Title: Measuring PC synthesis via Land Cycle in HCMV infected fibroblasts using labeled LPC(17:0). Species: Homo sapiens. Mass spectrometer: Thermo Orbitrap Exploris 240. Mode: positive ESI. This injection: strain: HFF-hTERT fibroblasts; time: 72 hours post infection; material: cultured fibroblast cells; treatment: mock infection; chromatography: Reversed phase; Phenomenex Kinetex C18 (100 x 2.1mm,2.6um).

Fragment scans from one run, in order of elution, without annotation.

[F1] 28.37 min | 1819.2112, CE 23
171.307 (55), 202.089 (100), 267.864 (56), 278.769 (53), 363.961 (51), 474.154 (55), 540.584 (49), 684.639 (67), 792.018 (54), 835.260 (54), 986.956 (50), 1168.540 (60), 1308.897 (53), 1446.402 (57)

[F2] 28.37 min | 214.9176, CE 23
55.895 (40), 214.918 (100)

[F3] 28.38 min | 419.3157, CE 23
70.971 (47), 88.978 (48), 156.037 (52), 159.089 (47), 202.089 (100)

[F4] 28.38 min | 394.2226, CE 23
97.069 (81), 99.910 (94), 111.083 (82), 350.178 (100), 391.678 (88)

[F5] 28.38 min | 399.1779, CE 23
73.096 (2), 116.962 (2), 128.035 (2), 221.005 (2), 228.963 (11), 354.325 (2), 399.177 (100)

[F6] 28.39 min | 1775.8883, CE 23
294.637 (88), 624.428 (80), 629.004 (77), 682.703 (94), 881.010 (88), 1208.735 (91), 1711.751 (100)

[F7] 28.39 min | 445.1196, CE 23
61.214 (79), 78.814 (89), 87.809 (91), 89.125 (78), 103.472 (80), 112.838 (100), 119.052 (84)

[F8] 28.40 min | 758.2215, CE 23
102.998 (6), 136.875 (6), 149.045 (10), 167.055 (12), 202.089 (10), 209.869 (6), 221.084 (18), 225.042 (9), 228.969 (16), 230.938 (6), 239.095 (18), 281.051 (39), 299.061 (100), 341.019 (11), 355.070 (48), 359.027 (42), 415.036 (48), 429.088 (65), 433.049 (8), 503.107 (61), 666.196 (6), 689.203 (7)

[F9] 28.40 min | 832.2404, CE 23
221.085 (15), 239.095 (12), 281.051 (11), 299.062 (27), 341.694 (8), 355.070 (100), 359.028 (9), 415.038 (15), 429.089 (25), 487.272 (8), 494.068 (10), 503.108 (10), 594.531 (9)

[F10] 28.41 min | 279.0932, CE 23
116.899 (4), 127.072 (4), 273.729 (4), 279.093 (100)

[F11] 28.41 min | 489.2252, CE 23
94.875 (7), 141.960 (6), 146.865 (6), 202.089 (13), 228.963 (18), 350.245 (7), 391.957 (7), 429.681 (7), 435.258 (7), 489.225 (100)

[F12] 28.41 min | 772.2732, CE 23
82.015 (52), 164.825 (57), 165.063 (59), 200.168 (54), 202.089 (100), 464.123 (61), 477.772 (53), 571.252 (57)

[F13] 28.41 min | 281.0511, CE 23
82.102 (42), 111.895 (53), 228.963 (69), 281.053 (100)

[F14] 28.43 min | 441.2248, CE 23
73.923 (5), 83.997 (4), 139.025 (4), 228.960 (17), 337.192 (4), 342.964 (5), 374.841 (4), 430.435 (5), 441.224 (100)

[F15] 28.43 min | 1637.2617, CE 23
160.969 (93), 175.801 (91), 437.591 (95), 641.395 (92), 968.532 (98), 1144.396 (100), 1162.625 (99), 1439.286 (93)

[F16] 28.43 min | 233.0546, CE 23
64.884 (10), 88.978 (14), 117.004 (11), 121.155 (11), 228.967 (14), 233.054 (100)

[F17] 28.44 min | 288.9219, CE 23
106.054 (71), 170.931 (74), 178.050 (70), 221.120 (72), 228.966 (100)

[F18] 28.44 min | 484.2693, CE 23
52.042 (43), 108.040 (45), 192.898 (43), 199.903 (50), 202.089 (100), 203.102 (41), 228.968 (41), 252.192 (52), 325.855 (52), 407.756 (45), 482.203 (46), 484.274 (81)

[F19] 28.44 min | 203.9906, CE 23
88.978 (15), 129.998 (15), 180.093 (13), 203.990 (100)

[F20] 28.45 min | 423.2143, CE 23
87.093 (9), 87.998 (9), 88.978 (13), 132.918 (10), 202.078 (46), 228.967 (13), 250.037 (9), 423.214 (100)

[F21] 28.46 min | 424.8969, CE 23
76.988 (20), 193.943 (20), 202.077 (100), 203.082 (29), 228.959 (77), 228.975 (40), 236.874 (22), 306.226 (21)

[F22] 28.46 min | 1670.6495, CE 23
154.827 (24), 169.752 (21), 202.078 (100), 213.498 (25), 214.957 (22), 538.349 (27), 637.084 (26), 1272.006 (27)

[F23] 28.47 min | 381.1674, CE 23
50.275 (6), 68.646 (5), 76.800 (6), 79.729 (6), 88.837 (6), 114.604 (6), 123.155 (6), 174.734 (6), 202.078 (30), 381.167 (100)

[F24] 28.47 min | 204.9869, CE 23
83.910 (14), 88.978 (18), 89.966 (10), 99.868 (11), 160.998 (13), 202.077 (67), 204.987 (100)

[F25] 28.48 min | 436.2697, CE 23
88.978 (16), 131.838 (16), 186.822 (17), 202.078 (100), 228.969 (25), 398.437 (17)

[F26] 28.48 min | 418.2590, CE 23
59.063 (17), 78.092 (16), 186.861 (16), 202.077 (100)

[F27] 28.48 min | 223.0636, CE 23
58.933 (17), 65.895 (17), 202.078 (100), 211.797 (17), 223.063 (55)

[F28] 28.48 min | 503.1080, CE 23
149.045 (16), 202.078 (100), 226.071 (15), 281.051 (22), 299.062 (42), 359.030 (15), 415.038 (37), 418.906 (14)

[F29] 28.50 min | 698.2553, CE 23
85.917 (42), 175.059 (48), 202.066 (97), 202.089 (100), 228.962 (64), 331.826 (45)

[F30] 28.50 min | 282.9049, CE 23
102.036 (99), 139.921 (88), 148.099 (96), 164.213 (97), 264.825 (100)

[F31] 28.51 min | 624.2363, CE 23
81.996 (59), 86.966 (67), 129.906 (80), 228.968 (100), 307.306 (58), 316.707 (59)

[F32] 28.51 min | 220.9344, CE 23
51.894 (23), 81.027 (29), 90.977 (100), 126.047 (27), 148.006 (27), 182.046 (23)

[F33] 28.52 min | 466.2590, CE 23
88.978 (15), 221.193 (18), 228.966 (100), 233.921 (16), 381.811 (15), 389.989 (14), 413.972 (14)

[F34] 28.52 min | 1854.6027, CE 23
183.068 (60), 228.969 (100), 423.816 (66), 451.100 (60), 1005.150 (75), 1144.588 (68)

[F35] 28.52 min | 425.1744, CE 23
59.054 (40), 61.906 (46), 89.056 (45), 142.892 (47), 154.194 (43), 339.992 (48), 425.174 (100)

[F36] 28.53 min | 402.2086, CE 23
52.455 (88), 66.006 (81), 118.354 (91), 166.548 (95), 226.092 (100)

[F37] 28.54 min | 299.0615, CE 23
79.070 (55), 183.082 (60), 205.151 (63), 208.109 (62), 225.128 (83), 228.966 (60), 243.916 (64), 258.006 (60), 263.122 (59), 299.061 (100)

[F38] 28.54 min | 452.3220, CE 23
64.977 (26), 73.076 (30), 196.985 (31), 202.089 (43), 205.897 (28), 228.971 (100), 263.233 (28)

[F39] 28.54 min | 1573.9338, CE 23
202.089 (100), 264.583 (56), 580.151 (58), 682.496 (74), 895.184 (61), 1044.234 (66), 1280.572 (60)

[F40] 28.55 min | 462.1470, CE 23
51.029 (81), 141.170 (90), 158.160 (84), 192.895 (90), 199.245 (83), 208.174 (100), 376.462 (95), 458.418 (89)

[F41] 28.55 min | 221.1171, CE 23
61.910 (8), 77.009 (12), 90.885 (8), 90.977 (38), 221.117 (100)

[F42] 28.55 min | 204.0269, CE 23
93.986 (14), 130.894 (14), 204.027 (100)

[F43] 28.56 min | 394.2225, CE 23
63.906 (59), 98.943 (48), 123.076 (43), 202.089 (100), 300.986 (53), 346.398 (56), 359.828 (49)

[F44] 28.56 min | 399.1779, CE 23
66.282 (2), 71.175 (2), 80.612 (2), 114.595 (2), 116.735 (2), 134.574 (2), 136.405 (2), 138.140 (2), 156.224 (2), 182.519 (2), 228.965 (13), 399.178 (100)

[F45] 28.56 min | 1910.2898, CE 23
170.228 (29), 202.089 (50), 209.001 (29), 221.250 (31), 228.958 (93), 228.974 (100), 260.373 (41), 264.457 (38), 447.629 (31), 513.481 (34), 1133.212 (39)

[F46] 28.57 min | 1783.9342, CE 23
167.203 (80), 201.175 (73), 204.446 (86), 210.223 (82), 348.540 (77), 395.356 (86), 495.195 (95), 611.916 (89), 1385.328 (100)

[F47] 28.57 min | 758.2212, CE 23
91.967 (6), 149.045 (17), 167.056 (12), 221.085 (18), 225.043 (7), 228.961 (12), 228.973 (9), 239.095 (21), 281.051 (33), 295.104 (7), 299.061 (100), 341.017 (8), 355.070 (48), 359.028 (28), 415.036 (38), 429.088 (74), 475.505 (6), 487.717 (7), 488.787 (6), 493.427 (7), 503.107 (48), 524.230 (6)

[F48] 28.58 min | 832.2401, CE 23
88.978 (17), 162.142 (9), 163.993 (11), 194.047 (9), 221.084 (18), 239.095 (13), 241.915 (10), 281.051 (14), 292.939 (10), 299.062 (35), 355.069 (100), 415.036 (23), 429.088 (30), 447.168 (10), 503.107 (18), 680.020 (11)

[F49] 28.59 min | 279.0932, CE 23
71.884 (4), 144.841 (4), 228.965 (7), 261.922 (5), 264.811 (4), 279.093 (100)

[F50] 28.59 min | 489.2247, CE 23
261.097 (8), 303.040 (7), 312.120 (8), 418.254 (8), 489.225 (100)

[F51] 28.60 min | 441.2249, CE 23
51.182 (4), 58.407 (4), 100.690 (4), 228.966 (27), 441.224 (100)

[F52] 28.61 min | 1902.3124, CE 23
228.963 (87), 299.328 (89), 376.994 (83), 897.005 (89), 1265.617 (100), 1769.686 (96)

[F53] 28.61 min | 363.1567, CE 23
105.080 (23), 127.997 (25), 138.181 (25), 142.045 (26), 144.071 (26), 233.055 (63), 363.157 (100)

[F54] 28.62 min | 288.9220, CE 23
105.091 (46), 185.805 (48), 202.089 (100), 228.969 (73), 254.278 (49)

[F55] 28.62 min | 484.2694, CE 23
98.093 (70), 228.964 (100), 241.768 (71), 321.045 (82), 408.302 (70)

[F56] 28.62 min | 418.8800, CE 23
52.686 (90), 53.770 (85), 56.808 (81), 58.464 (81), 62.705 (87), 63.108 (81), 64.406 (77), 98.872 (92), 107.722 (91), 155.682 (90), 203.905 (95), 261.368 (84), 281.624 (96), 311.126 (81), 402.532 (100)

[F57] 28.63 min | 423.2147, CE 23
51.508 (8), 52.632 (8), 67.687 (8), 85.885 (7), 89.358 (6), 92.810 (8), 392.656 (7), 423.214 (100)

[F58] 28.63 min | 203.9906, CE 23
88.978 (26), 109.940 (22), 116.923 (20), 193.095 (19), 202.089 (31), 203.991 (100)

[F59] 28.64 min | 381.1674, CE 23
74.958 (6), 202.089 (12), 271.276 (5), 381.167 (100)

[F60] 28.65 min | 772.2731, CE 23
107.967 (79), 114.116 (58), 120.910 (57), 131.091 (54), 202.089 (100), 209.756 (49), 228.968 (91), 317.135 (66), 360.161 (54), 499.129 (63), 614.653 (51), 630.543 (55), 712.835 (57), 717.826 (58)
